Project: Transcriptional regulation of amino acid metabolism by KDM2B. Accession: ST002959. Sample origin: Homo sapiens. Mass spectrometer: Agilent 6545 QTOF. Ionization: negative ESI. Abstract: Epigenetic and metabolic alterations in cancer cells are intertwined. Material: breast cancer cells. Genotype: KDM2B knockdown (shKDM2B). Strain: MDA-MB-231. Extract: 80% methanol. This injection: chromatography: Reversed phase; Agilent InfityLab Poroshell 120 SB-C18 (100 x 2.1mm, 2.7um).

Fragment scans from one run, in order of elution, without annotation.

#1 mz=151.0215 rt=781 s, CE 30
m/z (Th) | I
104.0196 | 15
105.0159 | 100
130.0153 | 7
131.0124 | 24

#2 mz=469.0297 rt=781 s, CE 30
m/z (Th) | I
117.0979 | 5
169.0242 | 6
264.9884 | 8
278.9887 | 20
284.9980 | 60
298.9919 | 7
300.9878 | 7
305.0040 | 100
316.9819 | 14
325.0130 | 51
328.9872 | 7
344.9760 | 29
348.9914 | 8
364.9801 | 12
428.9915 | 8
436.9381 | 6

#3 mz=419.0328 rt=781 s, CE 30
m/z (Th) | I
73.9962 | 14
112.9837 | 17
228.9902 | 31
234.9991 | 22
248.9961 | 32
255.0061 | 100
264.9925 | 17
266.9839 | 50
275.0110 | 94
278.9887 | 15
286.9936 | 19
290.9868 | 28
294.9821 | 92
298.9919 | 23
314.9896 | 52
318.9772 | 27
336.3182 | 14
338.9838 | 41
358.9968 | 37
378.9814 | 44
398.9839 | 16

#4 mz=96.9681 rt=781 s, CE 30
m/z (Th) | I
71.4686 | 3
78.9574 | 100
79.9557 | 6

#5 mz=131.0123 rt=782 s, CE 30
m/z (Th) | I
63.9005 | 46
72.9184 | 53
73.4911 | 56
74.4767 | 46
97.3526 | 51
105.2459 | 49
113.2165 | 52
131.0123 | 100

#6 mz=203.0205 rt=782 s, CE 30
m/z (Th) | I
129.0199 | 7
130.0153 | 17
157.0152 | 34
158.0109 | 100
182.9856 | 3

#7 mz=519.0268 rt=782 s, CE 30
m/z (Th) | I
112.9849 | 12
195.9194 | 11
314.9836 | 52
328.9815 | 13
334.9918 | 100
347.2786 | 11
354.9971 | 83
375.0033 | 44
395.0149 | 14
459.0082 | 12
473.2672 | 10

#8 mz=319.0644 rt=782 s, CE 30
m/z (Th) | I
170.9858 | 13
173.0270 | 15
174.0222 | 49
175.0194 | 17
182.9856 | 21
187.0432 | 17
188.0400 | 37
189.0340 | 12
214.9943 | 29
231.0050 | 18
232.9820 | 39
238.9925 | 42
254.9866 | 27
259.0001 | 35
270.9798 | 22
275.0574 | 14
278.9820 | 100
287.0397 | 16
288.0340 | 15
298.9963 | 67
301.0530 | 34
302.0511 | 39

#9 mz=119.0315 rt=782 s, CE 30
m/z (Th) | I
64.4314 | 100
64.9004 | 100
89.1390 | 92

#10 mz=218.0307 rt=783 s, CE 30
m/z (Th) | I
86.0085 | 3
87.0051 | 5
112.9849 | 1
131.0123 | 1
144.0314 | 1
145.0285 | 1
152.9960 | 1
172.0276 | 4
173.0243 | 5
200.0193 | 2
201.0160 | 2
218.0311 | 100

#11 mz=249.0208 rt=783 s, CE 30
m/z (Th) | I
102.9998 | 8
112.9837 | 5
130.0167 | 7
131.0122 | 23
157.0097 | 7
164.9958 | 6
174.0225 | 37
175.0195 | 91
177.0910 | 10
188.9970 | 8
202.0173 | 53
203.0149 | 100
204.9409 | 6
205.0856 | 13
209.0019 | 8
218.0315 | 44
219.0268 | 60
220.0296 | 7
221.0267 | 10
228.9903 | 51
231.0483 | 8
232.0476 | 9

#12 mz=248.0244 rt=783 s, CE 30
m/z (Th) | I
102.9998 | 8
130.0153 | 14
131.0123 | 14
173.0264 | 17
174.0240 | 79
175.0191 | 60
176.9972 | 10
178.9928 | 9
198.9984 | 11
201.0217 | 21
202.0170 | 100
203.0145 | 72
205.0856 | 10
206.9875 | 10
209.0019 | 9
217.0342 | 24
218.0309 | 85
219.0267 | 50
220.0296 | 14
221.0267 | 10
226.9919 | 16
228.9904 | 29

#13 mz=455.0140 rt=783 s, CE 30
m/z (Th) | I
55.9064 | 5
78.9581 | 5
112.9837 | 5
138.1330 | 5
255.2146 | 6
278.9887 | 9
281.0018 | 10
288.9868 | 6
290.9859 | 98
304.9846 | 13
310.9915 | 100
328.9815 | 7
330.9996 | 55
334.9767 | 11
346.9964 | 8
351.0037 | 9
354.9792 | 7
374.9895 | 16
394.9926 | 11

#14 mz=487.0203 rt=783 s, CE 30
m/z (Th) | I
112.9837 | 5
137.8992 | 5
200.9457 | 5
272.9965 | 8
300.9878 | 5
302.9884 | 46
316.9819 | 9
322.9919 | 100
342.9976 | 45
363.0052 | 24
386.9857 | 9
406.9942 | 8

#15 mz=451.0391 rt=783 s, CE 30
m/z (Th) | I
68.9948 | 9
112.9837 | 10
240.9883 | 9
246.9995 | 10
260.9958 | 15
265.0088 | 12
267.0050 | 55
278.9843 | 14
287.0117 | 100
306.9797 | 63
310.9928 | 15
326.9871 | 44
331.0000 | 13
346.9964 | 25
351.0099 | 11
390.9805 | 16

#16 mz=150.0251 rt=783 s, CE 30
m/z (Th) | I
78.9987 | 4
104.0195 | 62
105.0158 | 100
128.0523 | 4
130.0153 | 16
131.0122 | 23

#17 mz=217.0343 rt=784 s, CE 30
m/z (Th) | I
71.8980 | 1
86.0086 | 7
87.0051 | 6
130.0167 | 1
143.0349 | 1
144.0314 | 2
152.9942 | 1
171.0305 | 2
172.0273 | 6
197.0033 | 1
199.0227 | 2
200.0199 | 3
217.0330 | 100

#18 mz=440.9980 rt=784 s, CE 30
m/z (Th) | I
70.9471 | 13
110.9543 | 4
266.9881 | 17
277.0103 | 8
294.9821 | 6
316.9811 | 100
317.9852 | 5
336.9890 | 23
340.9876 | 11
380.9908 | 7
417.7395 | 4

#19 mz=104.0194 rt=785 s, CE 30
m/z (Th) | I
50.9322 | 99
54.5208 | 100

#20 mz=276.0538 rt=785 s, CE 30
m/z (Th) | I
129.0198 | 7
130.0166 | 66
131.0122 | 100
143.0349 | 3
144.0314 | 33
145.0283 | 45
192.9898 | 9
231.0511 | 6
232.0474 | 26
233.0429 | 16
244.0293 | 6
254.9866 | 4
256.9833 | 4
258.0410 | 9
259.0392 | 4
276.0549 | 11

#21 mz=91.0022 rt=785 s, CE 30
m/z (Th) | I
50.2902 | 21
61.1183 | 18
63.0415 | 20
63.3957 | 20
70.0471 | 100

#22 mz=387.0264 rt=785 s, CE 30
m/z (Th) | I
145.8470 | 13
216.9905 | 39
222.9971 | 41
243.0062 | 98
254.9866 | 32
263.0108 | 100
266.9881 | 46
278.9887 | 31
282.9811 | 91
306.9745 | 60
326.9835 | 89
343.0635 | 14
346.9964 | 45
351.6908 | 15
366.9825 | 63

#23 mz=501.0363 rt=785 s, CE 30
m/z (Th) | I
80.1051 | 11
110.1275 | 10
201.9763 | 12
232.2422 | 11
290.9843 | 52
296.9964 | 73
310.9928 | 20
312.9895 | 20
317.0047 | 100
328.9815 | 24
337.0089 | 79
356.9795 | 57
360.9922 | 21
376.9879 | 32
401.0022 | 15
473.4039 | 13

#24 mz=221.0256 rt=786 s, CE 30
m/z (Th) | I
87.9238 | 4
89.0034 | 7
92.9947 | 4
103.9191 | 9
130.0153 | 3
131.0123 | 6
137.0005 | 3
145.0285 | 6
154.9917 | 11
174.0222 | 37
175.0193 | 100
176.0185 | 7
184.8784 | 3
185.8743 | 6
192.9874 | 3
203.0149 | 3
221.0267 | 24

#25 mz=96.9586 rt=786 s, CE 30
m/z (Th) | I
78.9574 | 83
79.9557 | 4
96.9584 | 100

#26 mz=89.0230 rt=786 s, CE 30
m/z (Th) | I
50.9474 | 7
52.4351 | 6
54.3950 | 6
83.8834 | 8
89.0233 | 100

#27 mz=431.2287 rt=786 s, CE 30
m/z (Th) | I
70.1006 | 7
125.0959 | 31
169.0868 | 4
187.0966 | 100
188.1007 | 4
261.1359 | 36
267.0046 | 4
287.0120 | 5
306.9797 | 7
350.9912 | 3
431.2324 | 13

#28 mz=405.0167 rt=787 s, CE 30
m/z (Th) | I
112.9837 | 7
131.9921 | 8
156.1048 | 7
207.9114 | 6
224.8405 | 6
240.9883 | 20
244.9068 | 9
254.9868 | 37
260.9950 | 77
271.1534 | 8
278.9843 | 9
281.0019 | 100
296.9963 | 7
301.0076 | 21
304.9846 | 13
310.2969 | 6
316.9819 | 11
320.9805 | 12
324.9941 | 20
344.9820 | 13
364.9801 | 14
400.0594 | 6

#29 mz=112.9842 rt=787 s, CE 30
m/z (Th) | I
68.9943 | 100
69.8817 | 5
112.9837 | 6

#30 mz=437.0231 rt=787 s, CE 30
m/z (Th) | I
65.0325 | 8
175.7972 | 8
252.9901 | 12
253.8856 | 11
266.9876 | 55
272.9958 | 87
286.9936 | 13
288.9868 | 11
290.9868 | 11
293.0021 | 100
304.9846 | 19
313.0118 | 47
316.9819 | 12
328.9872 | 9
332.9794 | 29
336.9920 | 16
350.9912 | 9
352.9830 | 9
356.9859 | 25
376.9949 | 16
396.9957 | 10
425.7238 | 10

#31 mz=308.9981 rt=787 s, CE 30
m/z (Th) | I
61.8937 | 5
67.9034 | 6
112.9837 | 7
202.9930 | 7
204.9882 | 100
224.9939 | 67
228.9902 | 12
240.9883 | 10
242.9878 | 21
248.9961 | 16
253.7705 | 7
264.1598 | 9
267.9881 | 10
268.9854 | 16
288.9900 | 29
308.9997 | 14

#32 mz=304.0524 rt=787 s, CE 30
m/z (Th) | I
70.0323 | 22
129.0199 | 9
130.0152 | 19
172.0297 | 13
173.0271 | 89
174.0221 | 100
175.0198 | 24
198.9984 | 7
201.0133 | 7
216.9878 | 23
220.9831 | 7
242.0349 | 7
243.0309 | 15
244.9824 | 39
254.9866 | 9
260.0465 | 8
261.0435 | 21
264.9873 | 39
282.9811 | 16
284.9980 | 15
286.0415 | 51
287.0395 | 69

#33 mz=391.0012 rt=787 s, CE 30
m/z (Th) | I
216.9905 | 14
221.0828 | 6
234.9171 | 6
244.9831 | 7
266.9879 | 100
286.9918 | 63
290.9868 | 17
302.9888 | 5
307.0001 | 5
310.9980 | 6
330.9828 | 17
350.9850 | 20
370.9857 | 8

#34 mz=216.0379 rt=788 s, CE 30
m/z (Th) | I
69.9349 | 7
85.0125 | 2
86.0085 | 9
87.0052 | 3
133.0091 | 3
143.0349 | 2
152.9960 | 2
166.9918 | 2
171.0303 | 6
176.9972 | 2
194.9863 | 2
197.0033 | 3
197.1187 | 1
199.0227 | 6
216.0386 | 100

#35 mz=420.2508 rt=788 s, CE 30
m/z (Th) | I
374.2466 | 100
375.2515 | 11

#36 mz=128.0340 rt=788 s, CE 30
m/z (Th) | I
57.4978 | 26
71.6638 | 64
91.8478 | 29
97.7227 | 29
128.0345 | 100

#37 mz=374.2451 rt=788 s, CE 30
m/z (Th) | I
374.2466 | 100

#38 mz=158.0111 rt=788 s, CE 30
m/z (Th) | I
68.9943 | 3
70.9970 | 4
86.9921 | 4
92.9939 | 5
97.0645 | 6
102.9869 | 9
113.0008 | 4
114.9875 | 15
129.0199 | 11
130.0166 | 98
131.0122 | 100
158.0108 | 22

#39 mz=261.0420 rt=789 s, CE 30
m/z (Th) | I
129.0198 | 27
130.0167 | 100
131.0123 | 68
217.0358 | 17
218.0310 | 26
219.0263 | 4
243.0305 | 10
244.0291 | 8
261.0435 | 10

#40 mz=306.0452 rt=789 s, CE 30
m/z (Th) | I
69.9661 | 9
130.0155 | 13
131.0123 | 20
173.0274 | 15
174.0223 | 92
175.0194 | 100
216.9905 | 6
218.0311 | 4
220.9831 | 4
243.0309 | 4
244.0263 | 12
244.9828 | 8
261.0438 | 5
262.0393 | 18
263.0348 | 10
264.9917 | 10
266.9867 | 21
284.9980 | 5
287.0400 | 24
288.0338 | 75
289.0334 | 24

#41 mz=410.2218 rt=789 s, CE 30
m/z (Th) | I
52.9945 | 46
116.0260 | 50
151.9016 | 44
170.9858 | 53
220.0203 | 50
304.9846 | 58
305.9873 | 89
330.9771 | 100
350.9850 | 83
362.9912 | 56
390.9952 | 49

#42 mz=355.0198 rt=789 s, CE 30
m/z (Th) | I
154.9916 | 11
162.0193 | 8
170.9879 | 13
198.9825 | 19
204.9882 | 25
211.0002 | 31
218.9870 | 14
228.9902 | 19
231.0054 | 69
236.9969 | 10
244.9831 | 11
246.9995 | 11
248.9961 | 10
251.0095 | 19
254.9866 | 20
266.9869 | 57
270.9798 | 12
274.9925 | 25
286.9936 | 9
294.9800 | 100
314.9861 | 92
334.9941 | 28

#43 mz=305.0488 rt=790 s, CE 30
m/z (Th) | I
70.9573 | 4
129.0199 | 3
130.0153 | 15
131.0122 | 12
154.9916 | 3
173.0271 | 36
174.0223 | 100
175.0194 | 49
216.9875 | 6
220.9831 | 4
243.0305 | 8
244.0264 | 9
244.9830 | 21
261.0430 | 11
262.0396 | 13
264.9872 | 24
284.9949 | 9
286.0421 | 9
287.0396 | 50
288.0338 | 45

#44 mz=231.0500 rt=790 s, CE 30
m/z (Th) | I
58.0392 | 1
68.9937 | 2
86.0085 | 7
87.0052 | 6
99.9244 | 7
101.0210 | 3
115.9194 | 6
116.9274 | 2
130.0153 | 2
143.9511 | 2
144.9225 | 2
170.9879 | 2
182.9880 | 3
187.9417 | 3
189.1030 | 2
190.9916 | 7
210.9993 | 11
214.0347 | 2
218.9225 | 2
231.0517 | 100

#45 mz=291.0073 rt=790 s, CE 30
m/z (Th) | I
108.9887 | 12
121.0294 | 9
130.0155 | 77
131.0123 | 86
144.0314 | 29
145.0283 | 99
154.9916 | 11
159.0446 | 12
186.9971 | 100
204.9883 | 48
207.0044 | 37
217.0330 | 10
218.0311 | 25
220.9831 | 10
231.0050 | 15
243.0309 | 12
244.0258 | 16
245.0268 | 20
246.0632 | 11
247.0584 | 13
250.9944 | 28
270.9774 | 67

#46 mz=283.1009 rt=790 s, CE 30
m/z (Th) | I
101.0595 | 1
112.9849 | 1
127.0006 | 1
166.9918 | 1
171.7945 | 1
176.9972 | 1
198.9984 | 1
214.9943 | 2
216.9877 | 5
219.0054 | 2
219.1377 | 2
223.0003 | 4
242.9878 | 5
254.9866 | 3
262.9949 | 4
283.1000 | 100

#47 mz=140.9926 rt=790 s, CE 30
m/z (Th) | I
55.4838 | 100
66.5839 | 99

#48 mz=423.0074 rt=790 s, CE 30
m/z (Th) | I
278.9839 | 9
298.9911 | 13
318.9993 | 3
374.2467 | 12
375.2513 | 13
376.2530 | 100
377.2518 | 10

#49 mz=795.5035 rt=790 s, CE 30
m/z (Th) | I
92.8758 | 3
234.7737 | 4
374.2464 | 100
375.2513 | 11
516.7767 | 3
664.3489 | 4

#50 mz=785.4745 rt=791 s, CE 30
m/z (Th) | I
63.9946 | 88
149.8277 | 93
366.9257 | 100
730.9318 | 94

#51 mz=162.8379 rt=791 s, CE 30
m/z (Th) | I
67.9183 | 2
92.9947 | 2
118.9907 | 24
130.0153 | 2
131.0123 | 3
142.9911 | 7
144.0314 | 2
162.8380 | 100

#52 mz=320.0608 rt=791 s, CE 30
m/z (Th) | I
130.0167 | 21
174.0240 | 100
175.0190 | 89
182.9880 | 25
188.0401 | 58
189.0365 | 51
214.9943 | 28
232.9858 | 39
238.9924 | 31
240.9883 | 44
254.9857 | 59
258.9996 | 36
260.9958 | 42
270.9798 | 20
276.0551 | 25
278.9858 | 74
281.0063 | 30
288.0340 | 30
298.9915 | 49
300.9928 | 33
302.0505 | 69
303.0489 | 33

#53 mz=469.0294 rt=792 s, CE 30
m/z (Th) | I
84.0805 | 5
184.1557 | 6
195.1414 | 5
248.9961 | 7
264.9884 | 14
278.9843 | 21
283.0955 | 6
284.9979 | 53
286.0001 | 6
298.9919 | 14
305.0001 | 100
308.9791 | 6
316.9819 | 15
325.0110 | 47
328.9872 | 11
340.9816 | 8
344.9760 | 30
348.9852 | 10
364.9801 | 7
368.9944 | 6
408.9953 | 12

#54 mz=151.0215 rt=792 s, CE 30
m/z (Th) | I
104.0196 | 11
105.0159 | 100
130.0153 | 7
131.0125 | 20

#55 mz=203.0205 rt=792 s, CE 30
m/z (Th) | I
129.0199 | 6
130.0154 | 17
157.0152 | 31
158.0109 | 100

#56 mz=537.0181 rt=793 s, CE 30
m/z (Th) | I
54.9610 | 11
112.9849 | 13
173.8808 | 10
174.1420 | 11
235.0811 | 10
300.9532 | 11
342.9972 | 12
352.9813 | 100
372.9914 | 67
379.7384 | 12
392.9975 | 32
406.0070 | 11
413.0021 | 14

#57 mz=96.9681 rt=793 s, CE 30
m/z (Th) | I
70.9204 | 5
78.9574 | 100
79.9557 | 6

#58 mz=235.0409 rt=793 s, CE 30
m/z (Th) | I
68.9948 | 5
87.9238 | 11
102.0034 | 23
102.9998 | 100
103.9191 | 21
105.0159 | 8
130.9939 | 7
146.9373 | 9
151.0000 | 5
158.0109 | 5
159.0065 | 19
170.9858 | 8
173.0292 | 5
174.0244 | 9
175.0194 | 5
188.0391 | 27
189.0364 | 42
194.9863 | 14
214.9943 | 53
216.0387 | 7
217.0335 | 36
218.0311 | 51

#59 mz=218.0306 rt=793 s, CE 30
m/z (Th) | I
86.0085 | 2
87.0052 | 6
131.0123 | 1
144.0314 | 1
145.0285 | 1
171.0303 | 1
172.0276 | 4
173.0251 | 5
198.9984 | 1
200.0196 | 2
201.0160 | 1
218.0311 | 100

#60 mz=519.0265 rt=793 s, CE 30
m/z (Th) | I
124.0423 | 9
197.0033 | 10
221.8299 | 10
254.1352 | 9
314.9827 | 50
328.9872 | 33
334.9931 | 93
352.9893 | 12
354.9976 | 100
362.7421 | 9
375.0033 | 43
418.9976 | 11

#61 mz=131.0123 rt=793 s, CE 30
m/z (Th) | I
50.9778 | 22
57.3496 | 22
65.8784 | 23
67.7016 | 24
70.3428 | 100
71.5977 | 23
82.2817 | 27
87.0437 | 30
121.4346 | 24
131.0123 | 43

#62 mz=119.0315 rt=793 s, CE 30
m/z (Th) | I
52.2627 | 90
58.0086 | 90
69.5609 | 90
91.7293 | 86
98.6510 | 100

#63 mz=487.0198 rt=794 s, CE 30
m/z (Th) | I
68.9943 | 4
155.0117 | 4
242.9842 | 5
272.9965 | 5
290.9868 | 4
293.0077 | 4
300.9878 | 5
302.9885 | 38
316.9819 | 11
320.9968 | 5
322.9918 | 100
323.9961 | 5
342.9979 | 50
353.2852 | 4
363.0043 | 17
366.9857 | 10
384.2777 | 4
386.9857 | 7
403.7429 | 4
